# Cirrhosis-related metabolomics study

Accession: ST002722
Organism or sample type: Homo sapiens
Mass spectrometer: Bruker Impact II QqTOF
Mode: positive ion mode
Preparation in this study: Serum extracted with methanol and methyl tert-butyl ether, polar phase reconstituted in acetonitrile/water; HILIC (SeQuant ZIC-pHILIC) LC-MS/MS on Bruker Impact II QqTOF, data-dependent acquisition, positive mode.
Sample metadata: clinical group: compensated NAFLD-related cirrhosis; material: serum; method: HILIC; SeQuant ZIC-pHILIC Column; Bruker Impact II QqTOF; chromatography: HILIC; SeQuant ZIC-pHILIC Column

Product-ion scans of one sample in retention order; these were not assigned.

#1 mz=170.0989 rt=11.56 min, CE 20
strong (>30%): 96.0681 124.0873
medium (5-30%): 83.0610 95.0602 97.0764 109.0763

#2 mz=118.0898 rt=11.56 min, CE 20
strong (>30%): 72.0811 118.0871

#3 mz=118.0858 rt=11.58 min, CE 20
strong (>30%): 118.0864
medium (5-30%): 72.0802

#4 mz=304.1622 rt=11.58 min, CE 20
strong (>30%): 304.1596

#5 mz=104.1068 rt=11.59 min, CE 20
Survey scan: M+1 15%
strong (>30%): 104.1071

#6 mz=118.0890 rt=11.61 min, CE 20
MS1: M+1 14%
strong (>30%): 118.0867

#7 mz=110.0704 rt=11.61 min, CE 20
strong (>30%): 82.0524

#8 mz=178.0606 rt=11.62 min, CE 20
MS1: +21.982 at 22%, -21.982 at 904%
strong (>30%): 118.0877

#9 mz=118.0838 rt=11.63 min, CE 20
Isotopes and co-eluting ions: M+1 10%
strong (>30%): 72.0808 118.0867

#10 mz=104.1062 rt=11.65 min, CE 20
strong (>30%): 104.1071

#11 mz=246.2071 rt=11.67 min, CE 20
strong (>30%): 246.2061

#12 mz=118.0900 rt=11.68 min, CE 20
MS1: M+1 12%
strong (>30%): 72.0807 118.0868

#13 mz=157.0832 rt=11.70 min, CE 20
strong (>30%): 110.0715
medium (5-30%): 82.0526 83.0600 93.0446 95.0605 98.9753 111.0749
weak (<5%): 81.0447

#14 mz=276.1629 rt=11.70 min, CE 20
strong (>30%): 84.0442 84.0805 98.9751 116.9858 130.0519 130.0862 147.1139

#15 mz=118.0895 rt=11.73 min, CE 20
strong (>30%): 118.0860

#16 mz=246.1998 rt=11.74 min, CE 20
strong (>30%): 88.0756 228.1951

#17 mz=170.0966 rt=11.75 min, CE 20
strong (>30%): 96.0683 109.0762 124.0877 170.0937
medium (5-30%): 68.0500 83.0599 97.0759

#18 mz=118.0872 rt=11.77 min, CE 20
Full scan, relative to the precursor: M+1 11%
strong (>30%): 72.0805 118.0865

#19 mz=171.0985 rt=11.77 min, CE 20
strong (>30%): 96.0682 124.0873
medium (5-30%): 81.0452 83.0604 95.0602 97.0751 109.0763 125.0904 126.1033

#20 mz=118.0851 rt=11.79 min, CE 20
strong (>30%): 118.0871

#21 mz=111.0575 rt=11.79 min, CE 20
strong (>30%): 82.0529 83.0608

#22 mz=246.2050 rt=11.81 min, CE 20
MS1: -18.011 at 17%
strong (>30%): 246.2067
medium (5-30%): 88.0762

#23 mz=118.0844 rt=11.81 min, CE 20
strong (>30%): 118.0866
medium (5-30%): 72.0812

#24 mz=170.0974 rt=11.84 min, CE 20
strong (>30%): 96.0685 109.0757 124.0873
medium (5-30%): 83.0601 95.0603 97.0757 126.1027

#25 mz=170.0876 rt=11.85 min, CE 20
strong (>30%): 96.0681 109.0765 124.0875
medium (5-30%): 83.0606 95.0599 97.0755 126.1030

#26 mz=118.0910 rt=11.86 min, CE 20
strong (>30%): 118.0865

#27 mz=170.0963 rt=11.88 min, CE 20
strong (>30%): 96.0679 109.0759 124.0873 170.0929
medium (5-30%): 83.0601 95.0603 97.0751

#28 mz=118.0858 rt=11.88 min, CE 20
strong (>30%): 118.0865

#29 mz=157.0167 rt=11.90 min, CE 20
strong (>30%): 110.0717
medium (5-30%): 82.0526 83.0602 93.0451 95.0608 111.0745
weak (<5%): 68.0493 98.9752 111.0546

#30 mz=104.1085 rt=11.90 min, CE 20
strong (>30%): 104.1074

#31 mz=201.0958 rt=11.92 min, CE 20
strong (>30%): 119.0202

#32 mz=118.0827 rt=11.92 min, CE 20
strong (>30%): 118.0870

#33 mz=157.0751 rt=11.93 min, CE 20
strong (>30%): 110.0715
medium (5-30%): 82.0524 83.0603 93.0449 95.0602 111.0749
weak (<5%): 81.0445 98.9747 111.0556

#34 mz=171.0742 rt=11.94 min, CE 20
strong (>30%): 96.0683 109.0766 124.0869
medium (5-30%): 83.0607 95.0604 97.0742 126.1026

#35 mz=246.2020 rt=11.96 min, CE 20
strong (>30%): 246.2059
medium (5-30%): 88.0759 228.1981

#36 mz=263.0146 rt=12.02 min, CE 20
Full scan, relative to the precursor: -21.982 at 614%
strong (>30%): 101.0088

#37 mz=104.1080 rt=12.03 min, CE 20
strong (>30%): 104.1063

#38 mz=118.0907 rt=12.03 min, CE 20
strong (>30%): 118.0862

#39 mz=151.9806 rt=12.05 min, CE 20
strong (>30%): 110.0733

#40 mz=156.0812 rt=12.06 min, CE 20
strong (>30%): 110.0716
medium (5-30%): 82.0526 83.0604 93.0449 95.0606 111.0746
weak (<5%): 68.0502 81.0451 98.9758 111.0549

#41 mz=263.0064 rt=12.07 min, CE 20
strong (>30%): 263.0107

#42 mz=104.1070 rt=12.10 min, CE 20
strong (>30%): 104.1077

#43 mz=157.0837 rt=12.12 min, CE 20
strong (>30%): 110.0715
medium (5-30%): 82.0524 83.0604 93.0447 95.0608 111.0749
weak (<5%): 68.0496 81.0444 98.9755 111.0558

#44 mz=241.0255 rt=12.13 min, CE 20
strong (>30%): 74.0060 74.0234 120.0117 122.0278 151.9838

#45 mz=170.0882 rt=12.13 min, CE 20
strong (>30%): 96.0683 124.0876
medium (5-30%): 81.0448 83.0602 95.0601 97.0751 109.0761 125.0702 126.1030

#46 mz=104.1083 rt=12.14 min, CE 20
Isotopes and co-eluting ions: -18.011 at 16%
strong (>30%): 104.1067

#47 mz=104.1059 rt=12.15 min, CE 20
strong (>30%): 104.1077

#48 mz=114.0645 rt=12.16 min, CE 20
strong (>30%): 114.0664

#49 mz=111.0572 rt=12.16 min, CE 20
strong (>30%): 82.0527 83.0601 111.0550

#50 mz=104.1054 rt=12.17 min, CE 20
strong (>30%): 104.1066

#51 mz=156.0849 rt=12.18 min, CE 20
strong (>30%): 110.0715
medium (5-30%): 82.0524 83.0603 93.0447 95.0602 111.0745
weak (<5%): 68.0495 81.0446 98.9758 111.0556

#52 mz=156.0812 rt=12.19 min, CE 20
strong (>30%): 110.0715
medium (5-30%): 82.0524 83.0601 93.0448 95.0598 111.0756 156.0780
weak (<5%): 68.0499 81.0451 98.9753 111.0552

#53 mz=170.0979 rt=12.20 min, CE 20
strong (>30%): 96.0682 124.0870
medium (5-30%): 68.0500 81.0446 83.0604 95.0603 97.0757 109.0761 125.0698 126.1029

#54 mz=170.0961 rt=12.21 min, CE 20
strong (>30%): 95.0607 96.0682 109.0760 124.0870 170.0930
medium (5-30%): 68.0498 83.0600 97.0757 125.0720 126.1030

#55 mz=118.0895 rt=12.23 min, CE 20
strong (>30%): 118.0862

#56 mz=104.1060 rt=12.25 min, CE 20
strong (>30%): 104.1074

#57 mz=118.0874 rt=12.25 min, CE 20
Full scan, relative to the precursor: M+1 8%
strong (>30%): 118.0870

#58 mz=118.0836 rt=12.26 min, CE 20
strong (>30%): 118.0872

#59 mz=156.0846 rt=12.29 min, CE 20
strong (>30%): 110.0716
medium (5-30%): 82.0529 83.0604 93.0447 95.0606 111.0751
weak (<5%): 68.0493 81.0445 98.9762

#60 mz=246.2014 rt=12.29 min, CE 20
strong (>30%): 81.0705 88.0754

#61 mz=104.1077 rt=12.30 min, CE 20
strong (>30%): 104.1077

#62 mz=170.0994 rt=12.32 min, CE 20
strong (>30%): 96.0684 109.0762
medium (5-30%): 68.0497 83.0608 95.0607 97.0752 124.0878 125.0708 126.1033

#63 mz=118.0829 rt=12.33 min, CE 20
strong (>30%): 118.0868

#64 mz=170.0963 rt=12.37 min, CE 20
strong (>30%): 96.0685 109.0763 170.0940
medium (5-30%): 68.0493 81.0451 83.0606 95.0606 97.0754 124.0876 125.0710 126.1034
weak (<5%): 110.0793

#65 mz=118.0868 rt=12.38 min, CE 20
strong (>30%): 118.0867

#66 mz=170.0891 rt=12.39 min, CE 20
strong (>30%): 96.0683 109.0764 170.0924
medium (5-30%): 68.0499 81.0448 83.0601 95.0603 97.0753 124.0877 125.0719 126.1032

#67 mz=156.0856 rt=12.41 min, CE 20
strong (>30%): 110.0715
medium (5-30%): 82.0523 83.0602 93.0449 95.0606 111.0746
weak (<5%): 68.0490 81.0449 84.0641 94.0481 98.9755

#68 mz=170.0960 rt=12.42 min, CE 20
strong (>30%): 96.0680 170.0924
medium (5-30%): 68.0492 83.0604 95.0603 97.0755 109.0762 124.0877 126.1029
weak (<5%): 125.0720

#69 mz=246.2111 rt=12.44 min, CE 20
strong (>30%): 88.0753

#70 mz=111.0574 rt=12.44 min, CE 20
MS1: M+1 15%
strong (>30%): 82.0523 83.0600 111.0552

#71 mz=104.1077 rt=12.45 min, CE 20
strong (>30%): 104.1069

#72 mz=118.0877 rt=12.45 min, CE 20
strong (>30%): 118.0865

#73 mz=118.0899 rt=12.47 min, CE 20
strong (>30%): 118.0864

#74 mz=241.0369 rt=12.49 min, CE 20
strong (>30%): 74.0232 120.0114 151.9835
